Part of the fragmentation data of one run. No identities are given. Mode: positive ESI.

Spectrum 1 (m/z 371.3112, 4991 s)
[111.123,4]; [128.978,21]; [147.006,23]; [241.150,25]; [259.147,100]
[283.172,4]; [289.032,2]; [297.283,2]; [310.042,2]; [310.990,10]
[313.100,2]; [329.087,4]; [353.222,18]; [354.439,14]; [355.088,66]

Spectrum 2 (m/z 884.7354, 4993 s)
[183.976,100]; [185.024,2]; [592.533,3]; [616.662,3]; [618.621,3]
[620.480,3]; [628.219,3]; [702.036,4]; [733.363,2]; [797.547,3]
[799.497,5]; [824.643,3]; [825.698,6]; [826.731,3]; [866.284,7]
[867.586,10]; [875.719,3]

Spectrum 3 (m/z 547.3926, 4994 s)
[95.084,3]; [109.100,2]; [121.063,3]; [133.084,12]; [165.088,3]
[177.110,3]; [179.023,3]; [193.010,15]; [224.975,4]; [248.206,4]
[263.015,9]; [292.231,5]; [305.134,100]; [467.211,4]; [547.398,3]

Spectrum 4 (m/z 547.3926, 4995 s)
[192.906,2]; [305.111,100]; [323.192,24]; [417.292,8]; [435.317,62]
[486.985,7]; [487.694,4]; [488.451,3]; [489.331,6]; [503.367,3]
[529.515,24]; [530.405,34]; [531.349,3]; [538.732,4]

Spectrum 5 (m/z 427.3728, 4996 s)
[95.084,4]; [101.058,57]; [107.085,3]; [109.100,3]; [111.043,100]
[129.053,54]; [137.106,3]; [139.110,5]; [147.063,4]; [185.115,8]
[203.124,4]; [206.963,3]; [234.111,3]; [244.953,3]; [269.210,3]
[295.144,5]; [300.949,5]; [308.919,4]; [312.918,7]; [324.323,4]
[353.188,4]; [361.778,3]

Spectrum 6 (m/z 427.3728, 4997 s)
[111.075,3]; [128.976,11]; [141.151,3]; [185.120,4]; [251.188,2]
[269.167,100]; [287.199,25]; [297.158,2]; [315.305,8]; [353.249,3]
[367.077,12]; [368.060,2]; [369.299,3]; [381.226,2]; [391.255,4]
[409.285,18]; [410.260,10]

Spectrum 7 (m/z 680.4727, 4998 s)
[355.261,4]; [387.250,5]; [423.389,6]; [469.441,4]; [490.209,4]
[595.291,13]; [603.499,4]; [604.579,8]; [605.932,4]; [616.268,4]
[620.149,24]; [621.029,9]; [622.168,21]; [624.504,36]; [636.463,4]
[644.580,4]; [645.566,5]; [650.117,10]; [661.587,6]; [662.545,100]
[663.591,48]; [671.755,5]

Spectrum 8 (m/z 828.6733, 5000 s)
[184.036,100]; [265.116,4]; [546.684,6]; [557.381,4]; [560.379,5]
[572.094,6]; [574.353,4]; [590.472,4]; [600.574,11]; [685.671,4]
[743.661,4]; [748.517,4]; [754.626,4]; [768.623,19]; [769.760,51]
[770.661,14]; [785.762,6]; [793.950,7]; [801.467,5]; [809.962,6]
[810.656,30]; [811.616,44]

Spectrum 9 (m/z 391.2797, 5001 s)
[113.087,28]; [148.988,77]; [167.000,18]; [261.055,20]; [279.114,100]
[373.286,8]; [374.246,2]

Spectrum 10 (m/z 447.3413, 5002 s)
[85.085,15]; [141.032,70]; [149.052,7]; [288.324,8]; [289.126,100]
[307.201,24]; [367.047,2]; [387.234,9]; [389.111,8]; [391.148,2]
[403.413,5]; [405.373,4]; [417.696,2]; [429.303,21]; [430.231,9]
[431.116,3]; [439.312,2]

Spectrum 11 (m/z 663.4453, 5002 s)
[439.197,13]; [495.259,100]; [551.320,70]; [607.382,19]

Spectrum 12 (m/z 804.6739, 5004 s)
[184.024,100]; [185.138,3]; [212.101,3]; [520.524,3]; [566.442,9]
[591.456,3]; [621.723,2]; [631.554,4]; [681.907,3]; [685.256,3]
[687.119,2]; [717.322,2]; [721.629,2]; [745.591,5]; [759.616,3]
[772.711,3]; [782.389,3]; [786.596,10]; [787.783,9]

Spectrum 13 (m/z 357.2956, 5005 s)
[115.080,22]; [133.085,12]; [209.042,5]; [227.205,23]; [244.007,5]
[245.109,100]; [269.123,10]; [273.186,7]; [283.169,11]; [284.117,5]
[285.158,6]; [293.811,5]; [295.989,7]; [297.144,46]; [314.184,5]
[315.205,13]; [321.370,13]; [329.257,6]; [336.792,5]; [339.293,95]
[340.225,30]; [348.848,6]

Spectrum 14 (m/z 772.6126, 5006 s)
[184.024,78]; [471.473,4]; [500.193,3]; [504.495,4]; [507.280,3]
[555.167,3]; [565.609,5]; [624.428,3]; [656.884,5]; [657.950,6]
[670.463,3]; [682.408,4]; [686.401,3]; [712.492,11]; [713.653,5]
[714.390,3]; [729.558,17]; [730.604,5]; [742.544,6]; [754.549,14]
[755.473,12]; [772.604,100]

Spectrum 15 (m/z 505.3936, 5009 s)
[311.330,7]; [321.267,6]; [375.037,5]; [401.254,7]; [403.302,7]
[418.338,6]; [420.368,6]; [431.264,12]; [433.289,9]; [443.048,6]
[445.253,39]; [446.236,23]; [447.152,42]; [462.336,8]; [463.230,5]
[467.190,7]; [470.500,7]; [477.311,6]; [487.368,100]; [488.366,85]
[489.258,8]; [496.814,35]

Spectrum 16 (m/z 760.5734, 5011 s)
[183.991,100]; [281.106,3]; [283.019,4]; [430.156,3]; [431.141,2]
[475.882,2]; [504.318,2]; [505.241,4]; [547.359,6]; [619.725,3]
[700.485,8]; [701.205,3]; [702.342,6]; [703.129,4]; [716.418,3]
[741.947,4]; [742.746,13]; [743.528,9]

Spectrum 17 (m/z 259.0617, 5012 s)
[131.113,5]; [143.091,4]; [156.966,26]; [161.180,6]; [170.861,4]
[177.082,13]; [181.172,7]; [185.116,15]; [192.993,6]; [196.100,9]
[197.220,8]; [198.113,6]; [199.122,16]; [212.263,5]; [215.261,11]
[217.015,24]; [223.265,6]; [227.219,14]; [231.261,11]; [240.179,5]
[241.138,100]; [242.185,42]

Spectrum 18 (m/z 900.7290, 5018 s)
[183.979,100]; [464.372,7]; [599.630,12]; [601.661,40]; [603.674,25]
[616.652,6]; [618.484,5]; [621.685,8]; [633.867,4]; [636.542,8]
[650.311,4]; [759.524,8]; [803.100,4]; [812.936,6]; [815.907,6]
[840.422,13]; [841.812,61]; [852.588,5]; [858.702,5]; [871.930,5]
[882.535,31]; [883.824,50]

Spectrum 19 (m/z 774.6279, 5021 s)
[184.008,100]; [280.261,2]; [362.303,2]; [428.330,4]; [531.373,2]
[606.207,3]; [632.245,3]; [646.109,3]; [681.362,4]; [692.520,2]
[697.760,3]; [700.546,3]; [711.426,3]; [713.972,4]; [715.196,3]
[717.687,2]; [730.354,3]; [731.598,13]; [752.476,3]; [756.482,14]
[757.664,7]

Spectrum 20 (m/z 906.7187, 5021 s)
[124.998,3]; [146.980,17]; [184.071,100]; [701.669,7]; [723.653,6]
[847.641,14]

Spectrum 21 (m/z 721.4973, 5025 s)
[184.011,100]; [185.092,6]; [464.509,5]; [465.327,3]; [537.454,5]
[595.492,3]; [623.760,6]; [633.535,5]; [636.415,5]; [639.446,3]
[658.199,3]; [661.329,23]; [663.087,11]; [664.088,4]; [677.416,5]
[679.767,5]; [685.297,3]; [690.202,4]; [702.622,9]; [703.602,34]
[704.582,11]; [705.541,4]

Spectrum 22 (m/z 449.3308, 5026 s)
[141.054,11]; [165.122,6]; [179.039,15]; [263.241,5]; [290.256,13]
[291.158,25]; [293.195,7]; [308.255,11]; [361.255,8]; [367.196,8]
[387.311,10]; [389.105,66]; [390.230,8]; [391.155,42]; [392.122,6]
[393.274,6]; [406.296,9]; [407.321,6]; [408.269,6]; [416.410,7]
[431.370,100]; [432.305,21]

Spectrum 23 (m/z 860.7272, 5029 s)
[184.076,100]; [185.039,22]; [467.145,6]; [504.401,7]; [578.472,9]
[589.286,6]; [603.558,9]; [604.318,7]; [656.502,6]; [674.313,5]
[675.707,6]; [677.786,5]; [679.057,6]; [773.498,7]; [798.696,8]
[800.594,10]; [801.285,9]; [802.191,15]; [803.476,7]; [825.724,6]
[842.498,24]; [843.663,13]

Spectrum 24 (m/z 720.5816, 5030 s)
[183.968,100]; [184.957,3]; [478.720,3]; [533.481,3]; [580.471,3]
[593.304,3]; [594.600,2]; [605.656,2]; [635.156,4]; [657.375,5]
[660.521,5]; [662.317,4]; [684.639,3]; [685.669,3]; [688.328,3]
[702.434,20]; [703.488,16]; [711.148,3]

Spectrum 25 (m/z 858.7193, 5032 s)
[184.011,100]; [185.051,2]; [799.724,2]; [840.348,2]; [841.467,6]

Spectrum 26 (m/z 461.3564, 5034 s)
[141.124,20]; [155.130,9]; [179.090,7]; [289.149,44]; [293.281,9]
[302.670,12]; [303.287,33]; [307.227,7]; [321.287,13]; [345.105,11]
[387.304,18]; [401.194,76]; [402.314,11]; [403.285,100]; [417.399,8]
[418.465,15]; [426.220,12]; [431.502,8]; [443.319,93]; [444.342,59]
[452.539,24]; [459.280,6]

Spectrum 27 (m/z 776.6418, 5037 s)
[184.031,100]; [283.257,5]; [392.455,6]; [471.226,5]; [478.402,5]
[484.062,7]; [491.115,7]; [576.548,5]; [591.464,19]; [646.525,6]
[653.063,4]; [702.642,8]; [716.882,14]; [719.276,5]; [726.467,7]
[733.655,9]; [734.362,6]; [744.595,9]; [747.039,6]; [749.476,6]
[758.333,15]; [759.449,28]

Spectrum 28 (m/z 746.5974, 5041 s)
[183.990,100]; [547.371,11]; [605.608,18]; [686.536,5]; [687.835,3]
[688.694,2]; [703.722,3]; [704.503,2]; [727.898,7]; [728.698,7]
[729.578,10]

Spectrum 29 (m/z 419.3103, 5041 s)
[95.084,8]; [109.099,7]; [119.855,6]; [121.100,6]; [123.078,6]
[123.115,7]; [135.078,28]; [149.021,100]; [149.129,6]; [179.190,5]
[207.972,8]; [224.975,6]; [275.968,14]; [308.764,5]; [316.934,5]
[316.990,6]; [318.962,11]; [352.974,5]; [359.039,8]; [360.834,37]
[401.374,7]; [404.780,5]

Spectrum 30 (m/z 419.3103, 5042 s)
[127.061,46]; [149.023,13]; [167.140,3]; [275.098,100]; [293.170,44]
[306.999,3]; [316.946,4]; [357.241,2]; [359.176,19]; [360.090,5]
[361.179,7]; [363.323,2]; [373.323,2]; [377.176,3]; [387.193,3]
[401.264,31]; [402.323,14]

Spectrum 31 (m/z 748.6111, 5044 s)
[184.031,100]; [185.048,6]; [364.329,8]; [385.348,3]; [549.428,2]
[563.713,4]; [607.691,4]; [663.278,3]; [688.370,3]; [689.969,5]
[690.929,3]; [712.527,4]; [729.698,4]; [730.682,13]; [731.708,7]
[739.254,3]

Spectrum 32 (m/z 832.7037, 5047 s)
[183.985,100]; [184.994,3]; [576.859,3]; [594.609,3]; [772.968,4]
[774.453,2]; [814.979,4]; [815.659,3]

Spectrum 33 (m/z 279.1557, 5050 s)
[123.095,11]; [149.157,20]; [164.079,5]; [167.057,19]; [175.196,5]
[179.127,4]; [181.027,5]; [182.014,9]; [191.237,5]; [195.127,5]
[196.110,7]; [205.115,61]; [207.072,7]; [219.095,54]; [221.135,10]
[223.058,16]; [233.112,16]; [243.277,14]; [251.195,18]; [252.161,15]
[261.131,100]; [262.123,9]

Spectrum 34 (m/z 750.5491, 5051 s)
[184.042,100]; [185.002,15]; [361.202,7]; [364.344,36]; [387.402,27]
[390.320,52]; [392.412,16]; [609.634,8]; [663.710,9]; [665.118,13]
[668.223,18]; [687.711,16]; [689.622,11]; [690.414,28]; [691.136,20]
[692.014,83]; [705.399,25]; [707.524,26]; [731.870,16]; [732.565,82]
[733.631,28]; [741.060,8]

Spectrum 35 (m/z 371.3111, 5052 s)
[95.084,6]; [101.058,35]; [104.991,16]; [106.085,8]; [111.043,80]
[116.966,20]; [129.053,77]; [133.084,23]; [147.063,15]; [195.033,100]
[207.972,7]; [222.974,5]; [266.997,13]; [268.260,14]; [268.947,6]
[285.005,51]; [285.903,17]; [310.993,7]; [328.899,9]; [329.081,6]
[353.240,6]; [355.064,25]

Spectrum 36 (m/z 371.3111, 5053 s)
[111.053,3]; [128.953,22]; [147.078,19]; [241.207,27]; [259.130,100]
[268.220,6]; [288.955,2]; [310.923,10]; [313.043,2]; [314.019,3]
[315.085,2]; [328.956,5]; [353.205,20]; [354.240,9]; [355.046,78]

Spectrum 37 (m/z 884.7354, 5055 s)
[183.962,100]; [448.186,2]; [508.489,2]; [602.433,2]; [616.558,6]
[799.506,4]; [824.719,5]; [825.979,4]; [826.841,3]; [866.624,8]
[867.485,8]

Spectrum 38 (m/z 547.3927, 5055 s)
[95.084,2]; [121.064,4]; [133.084,8]; [137.999,2]; [165.088,2]
[177.110,2]; [179.024,3]; [193.010,13]; [221.113,2]; [224.974,3]
[263.015,12]; [266.982,3]; [291.229,3]; [292.231,3]; [305.134,100]
[467.211,3]; [547.392,3]

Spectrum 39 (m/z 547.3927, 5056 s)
[263.067,2]; [305.112,100]; [323.067,27]; [361.181,3]; [367.377,2]
[379.286,4]; [404.224,3]; [417.289,7]; [435.231,66]; [471.396,4]
[487.156,15]; [488.286,5]; [489.245,10]; [503.366,3]; [505.377,2]
[511.577,3]; [528.521,3]; [529.493,22]; [530.356,38]; [539.032,4]

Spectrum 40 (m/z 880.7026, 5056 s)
[124.998,3]; [146.980,21]; [184.070,100]; [675.654,13]; [697.635,7]
[821.626,23]; [880.701,3]

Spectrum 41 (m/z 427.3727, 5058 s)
[95.084,4]; [101.058,59]; [109.100,4]; [111.043,100]; [121.027,3]
[123.041,3]; [129.053,56]; [139.110,6]; [147.063,6]; [185.115,7]
[203.124,4]; [224.975,3]; [234.109,4]; [245.957,4]; [269.208,4]
[295.145,6]; [300.949,5]; [308.918,4]; [312.918,8]; [330.956,3]
[367.220,3]; [409.307,3]

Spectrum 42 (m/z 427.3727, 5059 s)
[111.027,5]; [128.991,14]; [185.175,3]; [269.189,100]; [287.199,20]
[315.180,7]; [367.108,13]; [368.131,2]; [369.210,4]; [409.333,15]
[410.335,8]

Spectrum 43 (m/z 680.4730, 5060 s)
[387.410,6]; [390.368,7]; [552.375,13]; [593.321,7]; [595.167,22]
[604.478,6]; [606.543,13]; [608.473,8]; [617.292,10]; [620.306,19]
[621.377,7]; [622.232,32]; [623.587,8]; [624.440,33]; [634.199,6]
[638.071,13]; [644.401,13]; [648.273,6]; [650.188,9]; [662.422,100]
[663.503,49]; [671.949,7]

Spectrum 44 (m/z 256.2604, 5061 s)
[84.974,4]; [129.074,6]; [137.013,14]; [142.146,3]; [150.153,6]
[157.126,3]; [171.041,4]; [172.131,4]; [183.102,5]; [195.183,4]
[196.160,27]; [197.050,6]; [198.160,36]; [200.209,8]; [210.145,7]
[211.204,9]; [212.932,14]; [214.120,21]; [221.211,6]; [227.188,4]
[238.108,100]; [239.172,65]

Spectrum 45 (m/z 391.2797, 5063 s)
[113.095,31]; [149.014,85]; [167.019,18]; [261.015,23]; [279.144,100]
[331.216,5]; [333.056,2]; [373.212,7]; [374.109,2]

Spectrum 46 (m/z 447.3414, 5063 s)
[129.839,3]; [149.021,100]; [152.161,3]; [170.164,3]; [222.975,3]
[256.188,3]; [266.987,3]; [302.945,3]; [331.189,3]; [356.204,3]

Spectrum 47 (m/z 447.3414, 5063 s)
[85.068,8]; [99.129,8]; [140.990,64]; [149.030,4]; [167.125,2]
[289.060,100]; [307.145,31]; [387.192,9]; [389.142,6]; [429.341,18]
[430.372,6]; [431.164,2]

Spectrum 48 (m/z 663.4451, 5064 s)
[439.197,14]; [495.259,100]; [551.320,69]; [607.382,19]

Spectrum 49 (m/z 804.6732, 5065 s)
[184.008,100]; [428.347,2]; [507.385,3]; [561.531,5]; [567.523,3]
[591.388,11]; [592.150,2]; [644.848,5]; [663.590,7]; [721.365,2]
[723.545,2]; [744.772,9]; [745.639,12]; [746.633,4]; [758.682,3]
[768.604,2]; [772.598,3]; [781.520,3]; [782.651,3]; [786.704,17]
[787.608,11]; [795.584,2]

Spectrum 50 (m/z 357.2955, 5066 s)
[93.069,8]; [95.084,8]; [109.100,9]; [115.037,100]; [116.967,8]
[121.099,6]; [149.132,7]; [195.184,6]; [207.972,9]; [209.072,9]
[223.990,7]; [224.975,18]; [272.910,13]; [273.918,7]; [273.970,9]
[285.004,9]; [287.003,40]; [288.726,6]; [291.923,6]; [339.209,7]
[352.216,7]; [357.297,11]

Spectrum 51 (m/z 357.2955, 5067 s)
[115.092,45]; [133.096,24]; [184.997,13]; [217.123,9]; [225.181,8]
[227.044,18]; [241.258,11]; [245.111,77]; [265.190,21]; [269.148,28]
[279.242,8]; [283.159,29]; [297.091,28]; [299.096,29]; [311.240,16]
[312.950,8]; [315.151,12]; [321.243,19]; [327.698,10]; [339.182,100]
[340.269,32]; [348.842,18]

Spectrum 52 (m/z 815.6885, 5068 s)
[184.049,100]; [489.238,11]; [493.297,11]; [532.128,9]; [533.432,10]
[559.493,67]; [573.626,11]; [599.266,12]; [606.349,8]; [635.599,9]
[637.355,9]; [669.661,9]; [698.992,9]; [714.691,9]; [753.697,9]
[755.616,46]; [756.681,65]; [757.376,33]; [771.291,11]; [789.612,16]
[797.781,94]; [798.648,19]

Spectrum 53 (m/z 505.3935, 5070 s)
[221.169,9]; [319.243,6]; [406.972,6]; [411.353,6]; [419.965,15]
[421.312,7]; [433.338,11]; [444.239,9]; [445.178,51]; [446.045,21]
[447.280,45]; [461.392,9]; [462.386,7]; [463.300,7]; [469.458,11]
[470.422,18]; [477.945,15]; [483.357,6]; [487.395,100]; [488.331,95]
[496.858,35]; [497.532,9]

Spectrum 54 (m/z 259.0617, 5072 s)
[111.103,6]; [126.068,12]; [135.009,7]; [156.965,17]; [159.070,14]
[163.124,6]; [171.145,10]; [173.000,8]; [174.133,11]; [175.171,10]
[185.114,19]; [189.081,13]; [195.840,14]; [199.105,31]; [201.255,16]
[203.008,6]; [213.071,8]; [215.940,5]; [217.092,65]; [240.298,10]
[241.144,100]; [242.080,36]

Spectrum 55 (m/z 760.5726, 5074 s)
[183.985,100]; [281.113,3]; [282.069,2]; [431.169,4]; [496.288,2]
[503.218,4]; [504.680,5]; [505.346,2]; [547.471,7]; [619.786,2]
[699.459,2]; [700.587,8]; [701.582,2]; [702.281,5]; [703.115,2]
[724.255,2]; [729.047,2]; [742.620,14]; [743.690,15]; [751.196,2]

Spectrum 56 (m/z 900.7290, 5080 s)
[184.071,100]; [185.088,5]; [492.514,7]; [579.714,8]; [600.851,7]
[601.654,28]; [603.671,32]; [621.536,8]; [627.808,6]; [646.470,8]
[715.829,6]; [717.864,8]; [742.717,8]; [828.585,6]; [839.069,8]
[841.692,76]; [865.911,5]; [873.456,5]; [882.059,12]; [883.021,40]
[883.860,39]; [891.405,7]

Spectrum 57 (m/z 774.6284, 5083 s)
[183.988,100]; [184.979,3]; [313.348,2]; [633.677,5]; [643.433,3]
[714.551,4]; [716.765,4]; [731.583,18]; [732.403,4]; [739.524,3]
[742.861,3]; [756.735,17]; [757.629,8]; [766.651,7]; [774.630,68]

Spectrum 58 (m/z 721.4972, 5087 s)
[183.954,100]; [185.068,10]; [383.300,4]; [423.455,5]; [483.215,5]
[495.419,4]; [591.320,5]; [595.464,13]; [608.438,4]; [609.307,4]
[616.658,5]; [635.117,5]; [661.171,30]; [661.880,6]; [663.162,18]
[671.912,6]; [677.134,8]; [677.748,5]; [703.008,14]; [703.685,19]
[704.674,9]; [712.302,8]

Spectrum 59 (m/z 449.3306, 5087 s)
[113.946,14]; [125.060,17]; [137.998,26]; [150.026,14]; [165.973,14]
[179.024,62]; [191.928,14]; [197.034,17]; [207.958,18]; [207.974,18]
[217.242,14]; [224.976,57]; [264.795,12]; [266.004,31]; [266.983,100]
[267.007,23]; [288.233,15]; [304.941,52]; [346.986,17]; [369.173,19]
[391.221,22]; [421.489,13]

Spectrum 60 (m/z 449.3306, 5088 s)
[85.050,6]; [179.094,9]; [289.254,6]; [290.236,8]; [291.143,25]
[309.285,8]; [343.321,6]; [349.245,5]; [375.059,5]; [377.366,6]
[389.108,42]; [391.235,29]; [392.102,8]; [403.272,7]; [406.268,7]
[407.184,7]; [413.409,10]; [431.369,100]; [432.334,16]; [433.413,9]
[436.198,4]; [440.111,5]

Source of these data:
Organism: Homo sapiens
Mass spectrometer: LTQ Orbitrap Velos
Treatment: pandemic H1N1 influenza virus (Cal04)
Material: cultured lung cells, lipid extract
Strain: Calu-3
Time: 7 h
Extract: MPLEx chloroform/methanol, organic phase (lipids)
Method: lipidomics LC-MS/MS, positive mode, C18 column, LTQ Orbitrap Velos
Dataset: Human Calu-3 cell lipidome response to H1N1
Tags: omics, lipidomics, H7N9
Repository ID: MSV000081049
